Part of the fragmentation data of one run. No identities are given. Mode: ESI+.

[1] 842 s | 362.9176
[88.046, 463]
[90.974, 999]
[104.917, 244]
[118.893, 268]
[150.844, 122]
[158.970, 999]
[176.966, 609]
[295.275, 317]
[343.675, 561]
[347.201, 780]

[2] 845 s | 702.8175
[158.962, 112]
[294.936, 131]
[430.912, 999]
[431.918, 84]
[432.924, 14]

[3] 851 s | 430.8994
[158.960, 999]
[159.206, 16]
[159.971, 107]
[238.985, 13]
[294.934, 70]
[295.906, 17]
[346.373, 12]
[362.738, 124]
[375.859, 33]
[382.227, 12]
[429.154, 30]
[429.296, 103]

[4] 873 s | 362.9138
[119.018, 333]
[158.966, 999]
[269.289, 45]
[320.218, 333]
[329.216, 342]

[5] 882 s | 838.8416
[135.176, 18]
[158.962, 59]
[236.292, 12]
[294.938, 12]
[430.911, 999]
[431.457, 10]
[431.916, 310]
[432.299, 12]
[432.918, 104]
[433.354, 11]
[566.884, 49]
[567.877, 15]
[568.870, 15]
[574.536, 10]
[630.366, 10]
[747.201, 13]

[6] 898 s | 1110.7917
[158.961, 102]
[294.939, 24]
[362.922, 18]
[430.913, 999]
[431.920, 68]
[432.910, 16]
[566.885, 267]
[568.898, 15]
[702.865, 181]
[703.861, 23]
[838.834, 430]
[839.858, 51]
[840.847, 24]
[974.812, 57]
[1110.802, 10]

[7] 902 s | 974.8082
[158.965, 78]
[159.969, 18]
[294.935, 89]
[362.928, 59]
[363.924, 10]
[430.913, 999]
[431.917, 208]
[432.923, 73]
[566.891, 94]
[634.883, 15]
[702.865, 100]
[703.874, 51]
[704.861, 22]
[838.832, 17]
[840.860, 11]

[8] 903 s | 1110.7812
[158.964, 160]
[294.938, 288]
[296.970, 12]
[362.928, 221]
[363.931, 11]
[430.725, 14]
[430.913, 999]
[431.918, 83]
[432.933, 20]
[498.895, 36]
[566.888, 511]
[567.902, 34]
[568.892, 19]
[634.873, 141]
[635.880, 19]
[702.861, 390]
[703.870, 37]
[704.872, 20]
[770.840, 35]
[838.839, 587]
[839.842, 93]
[840.821, 33]
[841.851, 11]
[872.992, 12]
[906.818, 57]
[974.827, 84]
[975.833, 18]
[1110.775, 17]

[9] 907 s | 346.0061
[95.056, 85]
[97.070, 66]
[98.080, 47]
[99.076, 47]
[99.940, 44]
[100.957, 64]
[111.089, 145]
[112.096, 702]
[113.094, 85]
[115.976, 38]
[116.874, 41]
[116.980, 44]
[128.961, 29]
[133.981, 46]
[144.005, 60]
[145.005, 39]
[156.861, 30]
[157.012, 52]
[258.036, 109]
[259.031, 97]
[264.266, 34]
[267.312, 33]
[276.042, 74]
[301.007, 38]
[302.018, 999]
[303.019, 191]
[304.143, 32]
[327.182, 58]

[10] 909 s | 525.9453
[98.078, 29]
[105.061, 20]
[131.995, 51]
[145.014, 23]
[146.014, 47]
[263.937, 24]
[273.970, 39]
[279.006, 32]
[291.966, 34]
[301.983, 53]
[345.835, 28]
[345.986, 430]
[346.982, 44]
[385.268, 29]
[385.360, 21]
[387.969, 62]
[388.979, 26]
[389.973, 999]
[390.965, 79]
[391.970, 32]
[392.995, 47]
[408.037, 23]
[419.963, 39]
[427.977, 23]
[432.021, 24]
[481.950, 75]
[524.370, 132]
[525.949, 47]

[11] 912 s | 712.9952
[96.048, 93]
[111.087, 97]
[133.005, 89]
[324.987, 93]
[330.932, 113]
[346.001, 109]
[354.957, 113]
[368.005, 162]
[368.940, 103]
[371.037, 126]
[389.969, 430]
[399.918, 99]
[479.976, 111]
[491.303, 93]
[525.971, 91]
[596.002, 91]
[607.001, 263]
[613.015, 93]
[625.010, 259]
[626.005, 186]
[627.890, 221]
[629.897, 235]
[666.027, 93]
[667.011, 249]
[669.006, 999]
[669.253, 109]
[669.997, 474]
[671.865, 144]

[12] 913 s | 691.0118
[111.072, 132]
[144.007, 225]
[160.051, 152]
[291.979, 136]
[301.984, 132]
[302.994, 156]
[310.993, 132]
[348.107, 165]
[349.960, 132]
[386.005, 132]
[505.902, 152]
[518.898, 217]
[533.981, 144]
[537.978, 136]
[549.508, 160]
[554.898, 140]
[560.061, 136]
[572.988, 273]
[595.850, 144]
[603.035, 169]
[604.013, 136]
[605.020, 156]
[645.038, 233]
[647.023, 999]
[648.019, 169]
[648.199, 165]
[688.447, 193]
[688.979, 189]

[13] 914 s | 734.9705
[160.071, 101]
[291.973, 210]
[301.987, 316]
[310.892, 115]
[345.982, 137]
[390.976, 264]
[391.988, 167]
[405.943, 158]
[408.894, 165]
[422.978, 120]
[446.908, 163]
[466.904, 108]
[499.115, 104]
[546.518, 106]
[557.856, 106]
[585.902, 113]
[634.996, 141]
[642.418, 132]
[644.972, 193]
[646.000, 118]
[646.995, 999]
[648.001, 200]
[689.036, 146]
[690.979, 737]
[691.987, 262]
[692.956, 139]
[732.581, 177]
[734.979, 798]

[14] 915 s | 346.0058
[95.055, 71]
[96.058, 23]
[97.070, 193]
[98.075, 91]
[99.086, 77]
[99.960, 30]
[111.088, 184]
[111.972, 24]
[112.099, 479]
[113.096, 58]
[113.964, 49]
[114.980, 25]
[115.976, 24]
[116.978, 57]
[126.986, 25]
[128.945, 41]
[132.982, 23]
[133.986, 23]
[149.001, 28]
[154.019, 28]
[156.094, 34]
[258.027, 225]
[259.032, 34]
[302.018, 999]
[303.021, 102]
[304.026, 33]
[311.897, 24]
[346.004, 93]

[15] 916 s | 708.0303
[98.069, 185]
[102.047, 92]
[112.104, 171]
[113.103, 160]
[121.070, 56]
[302.025, 242]
[303.023, 128]
[344.018, 82]
[346.003, 348]
[387.976, 75]
[407.984, 63]
[431.960, 59]
[585.036, 55]
[603.043, 167]
[626.880, 63]
[645.019, 248]
[646.005, 63]
[647.021, 999]
[648.016, 407]
[650.044, 106]
[666.987, 151]
[668.967, 70]
[689.016, 65]
[691.012, 857]
[692.011, 280]
[693.000, 63]
[704.569, 61]
[705.579, 71]

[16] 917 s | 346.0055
[95.057, 51]
[96.087, 29]
[97.073, 315]
[98.072, 95]
[99.085, 39]
[100.958, 71]
[101.958, 62]
[111.086, 376]
[112.097, 931]
[112.992, 39]
[113.110, 85]
[116.957, 28]
[128.982, 32]
[131.004, 30]
[131.973, 28]
[140.054, 30]
[143.037, 36]
[145.984, 87]
[152.970, 28]
[217.046, 32]
[258.031, 297]
[259.040, 50]
[300.018, 120]
[302.018, 999]
[303.023, 245]
[303.120, 45]
[343.991, 29]
[346.006, 82]

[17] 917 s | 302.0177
[90.899, 272]
[93.038, 397]
[111.096, 375]
[112.096, 999]
[251.886, 465]
[266.927, 420]

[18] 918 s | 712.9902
[123.078, 91]
[279.001, 117]
[301.993, 121]
[310.914, 97]
[345.992, 168]
[354.936, 105]
[355.926, 109]
[356.025, 111]
[378.922, 103]
[389.966, 362]
[390.961, 198]
[394.930, 154]
[440.866, 113]
[458.938, 99]
[560.894, 107]
[561.434, 105]
[577.910, 107]
[595.004, 146]
[607.000, 295]
[623.019, 138]
[625.038, 241]
[625.997, 135]
[627.877, 291]
[628.891, 117]
[669.008, 999]
[669.994, 431]
[670.853, 115]
[671.989, 170]

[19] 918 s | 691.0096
[98.059, 267]
[252.940, 248]
[267.851, 285]
[302.020, 267]
[307.043, 267]
[307.945, 273]
[345.986, 316]
[360.967, 248]
[385.981, 267]
[389.963, 447]
[405.939, 261]
[462.880, 254]
[475.361, 298]
[522.906, 279]
[573.001, 279]
[585.014, 589]
[603.033, 968]
[621.756, 254]
[626.906, 273]
[627.654, 304]
[647.027, 999]
[647.984, 428]
[650.040, 242]
[650.795, 261]
[668.790, 323]
[673.233, 279]
[675.861, 242]
[691.000, 273]

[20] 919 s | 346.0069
[95.056, 74]
[96.053, 46]
[97.074, 176]
[97.967, 32]
[98.984, 36]
[99.087, 209]
[99.959, 34]
[100.955, 59]
[101.960, 62]
[111.090, 239]
[112.097, 739]
[113.100, 77]
[113.988, 57]
[115.976, 35]
[116.960, 30]
[128.987, 31]
[131.000, 40]
[133.984, 51]
[136.964, 31]
[146.980, 38]
[172.022, 40]
[258.033, 243]
[259.036, 65]
[301.808, 34]
[302.020, 999]
[303.017, 309]
[304.029, 44]
[310.950, 31]

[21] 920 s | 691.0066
[141.096, 146]
[260.047, 117]
[292.011, 114]
[300.956, 150]
[301.824, 137]
[303.035, 163]
[305.056, 182]
[332.000, 117]
[346.009, 296]
[415.857, 133]
[430.045, 117]
[450.962, 140]
[471.947, 133]
[492.874, 146]
[554.952, 114]
[573.031, 114]
[573.408, 146]
[589.883, 120]
[603.026, 596]
[603.281, 124]
[627.907, 247]
[637.888, 124]
[645.025, 156]
[647.024, 999]
[648.003, 312]
[659.942, 133]
[671.894, 130]
[691.017, 277]

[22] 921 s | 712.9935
[264.994, 253]
[301.996, 330]
[306.966, 232]
[322.995, 173]
[336.934, 177]
[346.000, 420]
[354.931, 586]
[389.977, 853]
[519.977, 173]
[592.881, 166]
[604.982, 236]
[607.015, 239]
[608.001, 187]
[614.421, 163]
[615.916, 187]
[622.207, 166]
[625.004, 434]
[626.031, 250]
[627.892, 607]
[645.858, 173]
[667.025, 198]
[668.005, 163]
[668.989, 999]
[670.022, 208]
[671.886, 649]
[693.006, 173]
[710.968, 194]
[712.996, 423]

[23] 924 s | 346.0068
[95.053, 78]
[97.067, 268]
[97.973, 46]
[98.084, 34]
[98.967, 49]
[99.086, 147]
[100.954, 43]
[111.088, 267]
[112.097, 631]
[113.101, 251]
[114.953, 67]
[115.980, 37]
[131.982, 47]
[132.983, 72]
[133.985, 44]
[143.096, 37]
[145.981, 41]
[172.028, 51]
[174.013, 81]
[189.027, 34]
[234.056, 35]
[248.948, 36]
[258.031, 276]
[259.034, 101]
[279.945, 42]
[300.024, 74]
[302.017, 999]
[303.016, 236]

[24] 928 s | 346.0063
[95.058, 57]
[96.061, 34]
[96.932, 35]
[97.070, 247]
[97.962, 78]
[98.055, 34]
[99.084, 80]
[99.945, 72]
[100.961, 41]
[111.083, 239]
[112.099, 593]
[112.985, 41]
[113.102, 113]
[115.972, 53]
[116.981, 82]
[127.974, 41]
[131.975, 61]
[145.980, 34]
[154.024, 36]
[158.002, 42]
[171.015, 34]
[258.029, 281]
[261.023, 34]
[300.031, 84]
[302.021, 999]
[303.014, 66]
[303.916, 40]
[346.010, 201]

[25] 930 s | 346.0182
[95.060, 110]
[96.061, 51]
[97.070, 271]
[97.960, 45]
[98.079, 76]
[99.085, 124]
[101.961, 49]
[105.069, 42]
[111.089, 293]
[112.098, 848]
[114.105, 44]
[125.102, 54]
[130.997, 92]
[149.956, 91]
[186.042, 47]
[230.023, 47]
[258.036, 143]
[260.021, 42]
[261.013, 62]
[288.947, 50]
[299.090, 58]
[299.871, 53]
[300.013, 66]
[301.022, 41]
[302.021, 999]
[303.027, 234]
[312.973, 51]
[344.413, 43]

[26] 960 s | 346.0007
[97.073, 277]
[98.089, 71]
[99.082, 96]
[99.946, 49]
[101.966, 63]
[102.963, 50]
[111.088, 179]
[112.096, 513]
[113.104, 80]
[118.041, 60]
[126.963, 49]
[128.031, 49]
[131.988, 60]
[132.949, 44]
[155.045, 54]
[162.974, 63]
[171.026, 66]
[215.021, 77]
[231.000, 53]
[258.041, 410]
[259.036, 94]
[261.060, 63]
[262.817, 70]
[285.990, 80]
[300.051, 46]
[302.021, 999]
[303.028, 216]
[305.990, 56]

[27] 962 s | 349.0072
[96.052, 271]
[97.071, 282]
[99.084, 423]
[110.069, 206]
[116.964, 38]
[118.004, 239]
[120.974, 179]
[133.081, 212]
[136.061, 195]
[153.895, 81]
[215.046, 195]
[256.911, 228]
[260.036, 185]
[261.027, 147]
[283.992, 152]
[284.891, 98]
[288.057, 114]
[291.011, 212]
[302.023, 130]
[303.017, 581]
[304.747, 87]
[305.019, 999]
[306.029, 103]
[307.023, 391]
[320.995, 326]
[346.003, 217]
[347.014, 282]
[347.197, 65]

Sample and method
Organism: Homo sapiens
Instrument: micrOTOF-Q II
Study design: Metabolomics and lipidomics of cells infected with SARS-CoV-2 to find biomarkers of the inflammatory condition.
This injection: method: HPLC-MS, micrOTOF-Q II
Study: Study on the metabolomics and lipidomics approach of cells infected by SARS-CoV-2 virus (Brazil)
